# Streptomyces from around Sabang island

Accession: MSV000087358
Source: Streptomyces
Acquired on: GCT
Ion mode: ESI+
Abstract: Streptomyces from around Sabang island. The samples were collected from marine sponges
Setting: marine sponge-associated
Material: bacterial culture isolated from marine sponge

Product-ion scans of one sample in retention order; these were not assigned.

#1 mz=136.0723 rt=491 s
# Product m/z	Intensity
120.039	100
76.246	46
95.023	40
92.038	34
56.582	19
85.399	6

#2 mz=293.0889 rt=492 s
# Product m/z	Intensity
164.093	100
121.055	24
149.069	18
120.046	15
147.091	13
123.070	11
122.061	6
108.040	6
277.093	5
94.038	5
119.032	4
162.086	4
107.048	4
135.060	4
96.037	3

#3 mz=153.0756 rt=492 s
# Product m/z	Intensity
110.058	100
134.056	82
107.047	69
104.044	19
135.074	18
126.075	17
136.023	15
108.071	10
109.107	10
140.025	7
109.045	6

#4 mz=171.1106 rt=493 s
# Product m/z	Intensity
98.092	100
114.087	71
97.061	52
115.055	42
126.090	36
129.051	35
102.042	31
103.040	16
116.058	12
130.064	12
93.051	11
108.074	10
117.052	7
169.076	7
97.004	7
99.095	6
144.042	6
86.090	5
107.017	5
141.038	5
101.067	5
113.032	5

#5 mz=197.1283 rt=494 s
# Product m/z	Intensity
127.054	100
122.059	66
155.059	65
154.063	65
128.049	61
181.075	45
126.047	40
153.061	34
123.091	23
137.064	21
129.042	20
98.050	20
107.051	20
119.052	19
117.055	18
97.068	18
103.056	16
125.061	15
105.070	15
140.045	14
145.057	14
91.051	13

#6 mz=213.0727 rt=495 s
# Product m/z	Intensity
115.055	100
98.052	62
91.049	49
107.074	46
116.059	39
97.058	35
96.076	33
114.097	29
108.060	27
120.056	26
183.150	25
113.067	24
89.039	22
122.072	20
138.128	20
95.086	19
127.078	19
126.126	17
137.064	15
109.107	15
119.050	15
105.064	15

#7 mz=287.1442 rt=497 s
# Product m/z	Intensity
122.067	100
123.076	69
139.098	69
103.050	57
140.088	19
269.130	17
130.068	14
110.071	14
108.051	14
211.143	13
113.064	11
267.096	11
98.057	11
149.075	11
107.068	10
120.079	10
119.053	10
268.118	10
104.048	9
145.077	9
285.104	8
183.083	7

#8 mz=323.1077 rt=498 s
# Product m/z	Intensity
291.125	100
91.049	91
286.147	87
305.142	58
130.058	53
108.069	49
277.089	45
120.032	43
170.954	38
134.067	37
106.061	36
268.089	36
107.060	35
110.069	34
112.012	34
125.019	32
281.106	32
122.100	32
109.131	31
147.081	30
264.060	29
98.050	28

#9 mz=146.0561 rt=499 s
# Product m/z	Intensity
146.059	100
131.059	98
104.049	64
132.066	18
117.054	17
113.025	16
120.071	13
91.050	10
105.050	9
103.049	7
92.052	7
116.047	6
128.053	6
118.066	5
115.020	5
90.036	4
127.031	3
111.992	3
106.057	3

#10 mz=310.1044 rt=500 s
# Product m/z	Intensity
136.061	100
291.122	40
148.066	38
146.064	30
308.162	18
130.065	16
121.070	15
103.049	15
137.041	14
132.063	12
292.097	12
159.088	12
135.065	11
106.065	11
290.118	10
108.084	9
138.049	9
145.068	8
293.968	8
114.095	8
119.031	8
144.050	8

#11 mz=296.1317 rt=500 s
# Product m/z	Intensity
164.094	100
121.050	22
120.043	15
165.097	11
123.065	10
149.071	9
108.047	6
122.055	6
94.036	5
162.079	4
119.032	3

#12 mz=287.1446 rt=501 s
# Product m/z	Intensity
130.063	100
122.070	87
123.077	70
139.098	51
103.053	48
269.115	41
120.075	35
110.063	34
285.126	33
211.153	33
158.057	33
270.125	25
119.043	22
108.046	22
267.084	21
268.094	19
133.056	15
128.044	14
151.082	14
252.105	13
154.068	13
258.076	13
